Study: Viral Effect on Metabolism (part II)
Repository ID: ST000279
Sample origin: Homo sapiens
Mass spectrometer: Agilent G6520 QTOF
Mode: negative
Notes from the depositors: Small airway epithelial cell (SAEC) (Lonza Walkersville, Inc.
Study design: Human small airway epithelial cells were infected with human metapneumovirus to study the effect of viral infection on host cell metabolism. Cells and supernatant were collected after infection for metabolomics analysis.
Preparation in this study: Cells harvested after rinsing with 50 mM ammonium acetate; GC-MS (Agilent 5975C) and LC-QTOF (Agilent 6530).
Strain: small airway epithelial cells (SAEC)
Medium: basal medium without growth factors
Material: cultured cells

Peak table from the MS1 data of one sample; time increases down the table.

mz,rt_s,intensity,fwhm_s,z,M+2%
601.361,179,2.1e3,10,1,-
844.407,179,1.3e3,12,1,-
391.248,179,1.0e3,8,-,-
411.240,180,2.6e3,7,-,-
455.270,180,1.5e3,10,-,-
649.311,180,1.5e3,8,-,-
804.416,181,1.9e3,13,-,-
368.974,181,1.9e3,8,-,-
529.302,181,1.7e3,12,-,-
499.293,181,1.3e3,13,-,-
458.264,181,1.3e3,15,-,-
403.135,181,1.2e3,32,-,-
442.254,182,2.1e3,10,1,-
739.342,182,1.6e3,9,-,-
842.389,182,1.1e3,13,1,-
483.133,182,1.0e3,63,-,-
363.219,183,2.1e3,4,-,-
194.054,183,1.1e3,8,-,-
354.854,183,9.8e2,76,-,-
641.252,184,1.1e3,7,-,-
474.261,185,2.7e3,11,1,-
344.980,185,2.0e3,46,-,-
130.062,185,1.7e3,19,-,-
261.059,185,1.2e3,69,-,-
498.260,185,1.1e3,15,-,-
816.572,185,1.0e3,31,-,-
780.407,185,1.0e3,14,-,-
349.204,186,3.0e3,8,-,-
421.404,186,2.2e3,9,-,-
152.041,186,1.1e3,13,-,-
368.896,186,1.1e3,7,-,-
287.100,186,9.9e2,35,-,-
792.380,187,2.1e3,16,1,-
818.575,187,1.5e3,31,-,-
794.392,187,1.2e3,14,-,-
237.089,187,1.0e3,9,-,-
818.584,188,1.5e3,21,-,-
279.225,188,1.1e3,10,-,-
820.566,188,1.0e3,19,-,-
395.388,189,2.3e3,10,-,-
381.083,189,1.5e3,23,-,-
153.017,189,1.0e3,39,-,-
218.035,189,1.0e3,17,-,-
248.053,190,1.1e3,19,-,-
209.069,192,3.4e3,58,-,-
335.193,192,1.3e3,8,-,-
131.034,192,1.2e3,8,-,-
221.013,192,1.0e3,14,-,-
645.315,193,3.3e3,11,1,17
183.014,193,1.7e3,18,-,-
400.201,194,2.1e3,9,-,-
391.357,194,1.8e3,9,-,-
291.101,194,1.0e3,30,-,-
180.991,195,3.6e3,56,-,-
744.547,195,1.4e3,15,-,-
345.091,195,1.0e3,20,-,-
201.036,196,1.9e3,33,-,-
211.065,196,1.6e3,51,-,-
473.188,196,1.4e3,11,-,-
135.971,196,1.4e3,57,-,-
403.136,196,1.3e3,18,-,-
244.985,196,1.3e3,44,-,-
361.006,196,1.2e3,24,-,-
460.241,196,1.1e3,6,-,-
285.046,197,2.8e3,61,-,-
216.036,197,1.9e3,27,-,-
363.326,197,1.7e3,10,-,-
165.021,197,1.4e3,43,-,-
521.328,197,1.3e3,10,-,-
132.996,197,1.2e3,54,-,-
339.324,198,2.4e3,13,-,-
653.285,198,2.2e3,13,1,-
543.154,198,1.9e3,66,-,-
321.189,198,1.5e3,11,-,-
274.054,198,1.4e3,29,-,-
342.268,198,1.4e3,8,-,-
528.164,198,1.4e3,14,-,-
447.271,198,1.0e3,36,-,-
339.326,199,2.3e3,11,-,-
539.139,199,1.4e3,62,-,-
263.041,199,1.0e3,15,-,-
413.128,200,2.5e3,31,-,-
307.159,200,1.8e3,11,-,-
433.292,200,1.0e3,18,-,-
286.103,201,2.2e3,83,-,-
405.107,201,1.3e3,35,-,-
446.226,201,1.1e3,8,-,-
398.117,202,2.2e3,24,-,-
547.168,203,1.2e3,15,-,-
617.284,204,3.3e3,12,1,-
639.269,204,1.6e3,8,-,-
194.987,204,1.5e3,29,-,-
125.018,204,1.2e3,11,-,-
130.992,205,3.3e3,52,-,-
494.174,205,2.8e3,38,-,-
271.084,205,2.7e3,58,-,-
410.221,205,2.1e3,12,-,-
313.238,205,1.8e3,14,-,-
237.099,205,1.4e3,15,-,-
891.074,205,1.2e3,12,-,-
276.171,206,2.6e3,13,-,-
212.087,206,2.6e3,13,-,-
355.284,206,2.3e3,13,-,-
337.231,206,2.0e3,20,-,-
205.054,206,1.8e3,47,-,-
335.295,206,1.4e3,13,-,-
223.099,206,1.2e3,8,-,-
912.568,207,2.5e3,15,-,-
356.269,207,2.2e3,6,-,-
899.589,208,1.4e3,11,1,104
220.066,208,1.1e3,59,-,-
333.279,209,2.0e3,11,-,-
910.550,210,2.6e3,15,-,-
170.079,211,1.6e3,19,-,-
365.264,212,2.3e3,28,-,-
306.251,212,2.1e3,13,-,-
356.172,212,2.0e3,48,-,-
907.531,212,1.6e3,16,1,-
358.243,212,1.5e3,13,-,-
890.834,212,1.2e3,5,-,-
287.103,212,1.0e3,15,-,-
354.246,213,2.5e3,13,-,-
870.552,213,1.1e3,18,-,-
299.256,214,1.8e3,21,-,-
625.378,214,1.5e3,17,-,-
881.516,215,2.3e3,17,1,-
843.537,216,2.9e3,17,1,-
461.246,216,2.2e3,7,-,-
291.101,216,1.1e3,10,-,-
1015.985,216,9.9e2,118,-,-
495.334,217,3.1e3,13,1,-
477.324,217,2.5e3,14,-,-
866.573,217,2.3e3,18,-,-
869.554,217,2.2e3,15,-,-
422.326,217,1.3e3,9,-,-
249.154,217,1.1e3,10,-,-
303.232,218,2.2e3,12,-,-
171.102,218,1.4e3,15,-,-
214.052,218,1.2e3,11,-,-
308.189,218,1.0e3,11,-,-
508.297,219,1.5e3,14,-,-
230.989,220,1.7e3,9,-,-
422.322,220,1.1e3,12,-,-
318.128,220,9.9e2,8,-,-
817.523,221,1.6e3,18,1,-
855.501,222,2.9e3,16,1,-
337.236,222,2.3e3,11,-,-
817.518,222,2.1e3,9,1,-
1000.609,222,1.1e3,19,1,-
115.040,222,1.0e3,19,-,-
381.084,223,1.1e3,7,-,-
125.015,224,1.2e3,16,-,-
201.034,224,1.1e3,8,-,-
271.227,225,2.2e3,24,-,-
974.591,225,1.4e3,16,1,-
352.227,225,1.3e3,7,-,-
127.003,225,9.9e2,52,-,-
85.030,226,2.6e3,61,-,-
436.295,226,1.6e3,13,-,-
972.580,226,1.3e3,16,1,-
829.485,227,2.3e3,14,1,-
537.317,227,2.0e3,17,1,-
482.320,227,1.9e3,16,-,-
795.534,228,3.3e3,15,1,-
467.303,228,3.2e3,12,1,-
267.232,228,2.5e3,14,-,-
903.560,228,1.8e3,19,1,62
277.216,228,1.5e3,14,-,-
901.548,228,1.2e3,18,-,-
373.174,228,1.1e3,15,-,-
290.037,228,1.0e3,10,-,-
115.037,228,1.0e3,12,-,-
275.104,228,1.0e3,18,-,-
283.030,229,3.1e3,30,-,-
449.292,229,3.0e3,13,1,-
547.169,229,2.2e3,17,-,-
107.035,229,1.8e3,28,-,-
791.507,229,1.4e3,15,1,-
518.129,229,1.3e3,18,-,-
597.344,230,1.8e3,12,-,-
237.091,230,1.3e3,22,-,-
394.293,230,1.2e3,14,-,-
131.035,231,2.7e3,28,-,-
252.205,231,1.0e3,14,-,-
149.045,232,2.0e3,32,-,-
803.471,232,1.9e3,15,-,-
410.182,232,1.2e3,20,-,-
433.286,232,1.1e3,21,-,-
262.078,232,1.0e3,10,-,-
318.900,232,1.0e3,12,-,-
398.118,233,2.7e3,25,-,-
184.059,233,1.6e3,35,-,-
534.291,233,1.6e3,16,-,-
295.227,233,1.3e3,45,-,-
180.994,233,1.1e3,23,-,-
777.454,233,1.0e3,15,-,-
877.544,233,1.0e3,15,-,-
95.014,234,1.2e3,55,-,-
413.126,235,2.3e3,31,-,-
531.270,235,2.2e3,17,1,-
70.067,235,2.2e3,57,-,-
88.041,235,1.7e3,16,-,-
881.024,235,1.1e3,82,-,-
212.069,236,2.0e3,13,-,-
274.050,236,1.3e3,15,-,-
427.124,236,1.1e3,15,-,-
250.016,236,1.1e3,21,-,-
400.116,237,2.9e3,20,-,-
361.006,237,1.1e3,25,-,-
282.035,237,1.1e3,10,-,-
239.199,237,1.0e3,18,-,-
479.299,237,1.0e3,14,-,-
530.160,238,2.2e3,25,-,-
528.161,238,2.1e3,25,-,-
212.074,238,1.8e3,9,-,-
882.998,238,1.6e3,25,-,-
339.203,238,1.4e3,5,-,-
941.003,238,1.3e3,18,-,-
691.971,238,1.2e3,5,-,-
137.029,238,1.1e3,20,-,-
367.354,238,1.1e3,34,-,-
537.181,238,1.0e3,11,-,-
311.291,238,9.8e2,16,-,-
239.124,239,1.9e3,15,-,-
125.018,239,1.5e3,26,-,-
447.135,239,1.4e3,15,-,-
532.128,239,1.0e3,14,-,-
473.197,240,3.1e3,53,-,-
357.183,240,1.8e3,18,-,-
279.227,240,1.6e3,10,-,-
620.239,240,1.4e3,52,-,-
214.050,240,1.4e3,57,-,-
851.405,241,1.9e3,17,-,-
742.536,241,1.1e3,30,-,-
315.253,243,2.1e3,59,-,-
482.174,243,1.3e3,24,-,-
323.250,244,1.8e3,17,-,-
174.043,244,1.4e3,15,-,-
313.232,244,1.0e3,11,-,-
700.527,245,1.6e3,42,1,-
272.108,246,2.0e3,56,-,-
212.066,246,2.0e3,39,-,-
482.258,246,1.9e3,18,-,-
484.271,246,1.7e3,15,-,-
373.175,246,1.0e3,5,-,-
344.150,247,2.5e3,48,-,-
262.074,247,1.6e3,61,-,-
330.143,248,3.1e3,52,-,-
226.189,248,1.7e3,18,-,-
311.216,248,1.2e3,11,-,-
518.131,249,2.3e3,53,-,-
300.262,249,2.2e3,22,-,-
286.102,249,1.7e3,42,-,-
152.042,249,1.6e3,5,-,-
410.180,249,1.2e3,6,-,-
345.092,249,1.2e3,12,-,-
202.054,250,2.3e3,77,-,-
265.150,250,1.3e3,7,-,-
253.020,251,2.4e3,55,-,-
290.036,251,1.9e3,16,-,-
394.192,251,1.6e3,57,-,-
293.181,251,1.6e3,9,-,-
271.218,251,1.2e3,8,-,-
386.817,251,1.1e3,216,-,-
223.170,251,1.0e3,10,-,-
290.038,252,2.3e3,42,-,-
355.151,252,1.5e3,16,-,-
235.047,252,1.0e3,9,-,-
211.065,253,2.9e3,133,-,-
213.185,253,2.7e3,21,-,-
293.178,254,2.0e3,33,-,-
194.056,254,1.6e3,120,-,-
330.076,254,1.4e3,12,-,-
410.186,254,1.4e3,38,-,-
420.136,254,1.3e3,20,-,-
280.984,254,1.2e3,17,-,-
297.027,254,1.1e3,13,-,-
330.079,255,1.3e3,58,-,-
523.060,255,9.9e2,20,-,-
152.039,256,2.4e3,14,-,-
258.154,256,1.7e3,21,-,-
291.099,256,1.7e3,9,-,-
132.999,256,1.3e3,15,-,-
516.144,257,2.2e3,39,-,-
220.064,257,1.9e3,67,-,-
413.120,257,1.6e3,30,-,-
441.336,257,1.5e3,8,-,-
457.176,257,1.1e3,14,-,-
318.119,258,2.6e3,29,-,-
346.129,258,2.3e3,46,-,-
273.104,258,1.6e3,32,-,-
342.327,258,1.4e3,35,-,-
311.218,258,1.2e3,12,-,-
125.014,258,1.2e3,19,-,-
532.122,258,1.1e3,16,-,-
455.240,258,1.1e3,22,-,-
439.321,259,2.9e3,14,1,-
337.241,259,2.5e3,55,-,-
205.053,259,2.0e3,61,-,-
373.173,259,1.4e3,32,-,-
262.076,259,1.3e3,11,-,-
397.161,259,1.1e3,12,-,-
329.231,259,9.9e2,5,-,-
295.126,260,2.5e3,44,-,-
237.091,260,1.6e3,33,-,-
230.989,260,1.2e3,16,-,-
362.105,260,1.2e3,31,-,-
183.015,260,9.8e2,16,-,-
174.041,261,1.6e3,13,-,-
345.093,261,1.2e3,10,-,-
635.205,261,1.1e3,33,-,-
482.170,261,1.1e3,9,-,-
327.160,261,1.0e3,27,-,-
433.296,261,9.9e2,11,-,-
502.151,262,3.2e3,60,-,-
619.230,262,1.8e3,43,-,-
326.124,262,1.4e3,25,-,-
291.102,263,2.0e3,58,-,-
117.007,263,1.3e3,7,-,-
157.068,263,1.2e3,22,-,-
299.199,263,9.9e2,10,-,-
406.116,264,1.4e3,38,-,-
262.072,264,1.2e3,12,-,-
562.168,264,1.0e3,26,-,-
355.152,265,1.9e3,16,-,-
269.126,265,1.8e3,17,-,-
221.016,265,1.3e3,23,-,-
510.136,265,1.1e3,42,-,-
1037.074,265,1.1e3,56,-,-
420.138,265,1.0e3,14,-,-
427.320,266,3.2e3,16,-,-
425.302,266,2.4e3,16,1,-
586.254,266,2.0e3,18,1,-
358.154,266,1.7e3,23,-,-
469.164,266,1.4e3,54,-,-
497.147,266,1.4e3,59,-,-
325.184,267,1.5e3,34,-,-
691.211,267,1.3e3,46,-,-
613.222,268,2.5e3,44,-,-
357.151,268,2.0e3,22,-,-
197.155,269,1.5e3,22,-,-
262.075,269,1.3e3,11,-,-
428.325,269,1.1e3,17,-,-
248.049,270,1.2e3,29,-,-
482.175,270,1.2e3,15,-,-
253.073,271,2.7e3,23,-,-
561.165,271,2.4e3,49,-,-
494.159,272,3.0e3,34,-,-
214.053,272,1.0e3,7,-,-
388.126,272,1.0e3,12,-,-
185.154,273,3.2e3,23,-,-
285.046,273,2.9e3,69,-,-
838.261,273,2.2e3,46,1,-
150.042,273,1.8e3,52,-,-
172.037,273,1.3e3,45,-,-
301.158,273,1.2e3,15,-,-
345.096,273,1.1e3,20,-,-
293.182,274,1.2e3,11,-,-
473.182,275,3.2e3,37,-,-
344.140,275,2.0e3,5,-,-
217.021,275,1.8e3,16,-,-
836.273,275,1.8e3,28,1,-
125.018,275,1.2e3,34,-,-
230.122,276,1.3e3,22,-,-
248.048,277,1.1e3,13,-,-
265.150,278,1.6e3,15,-,-
844.268,278,1.4e3,45,-,-
236.174,279,1.2e3,19,-,-
183.021,280,1.1e3,30,-,-
757.156,280,1.1e3,29,-,-
423.105,281,2.4e3,9,1,-
686.233,281,1.5e3,23,-,-
579.205,281,1.2e3,74,-,-
415.041,282,1.6e3,60,-,-
262.071,282,1.2e3,24,-,-
216.105,282,1.1e3,28,-,-
287.101,282,1.1e3,10,-,-
383.065,282,9.9e2,22,-,-
478.153,283,1.6e3,31,-,-
453.088,283,1.4e3,15,-,-
706.993,283,1.1e3,435,-,-
344.123,284,2.4e3,20,-,-
365.104,284,1.8e3,73,1,-
152.039,284,1.2e3,14,-,-
741.182,285,2.4e3,40,1,101
453.092,285,1.7e3,12,-,-
171.009,285,9.8e2,11,-,-
385.073,286,3.4e3,36,-,-
727.188,286,2.5e3,22,-,-
254.128,287,3.4e3,19,-,-
235.181,287,2.3e3,34,-,-
406.107,287,1.3e3,10,-,-
181.059,287,1.2e3,32,-,-
483.133,287,1.0e3,27,-,-
528.166,288,1.6e3,21,-,-
147.045,289,3.2e3,32,-,-
280.984,289,3.0e3,18,-,-
387.115,289,1.1e3,16,-,-
315.249,289,1.1e3,12,-,-
1155.723,289,1.0e3,32,-,-
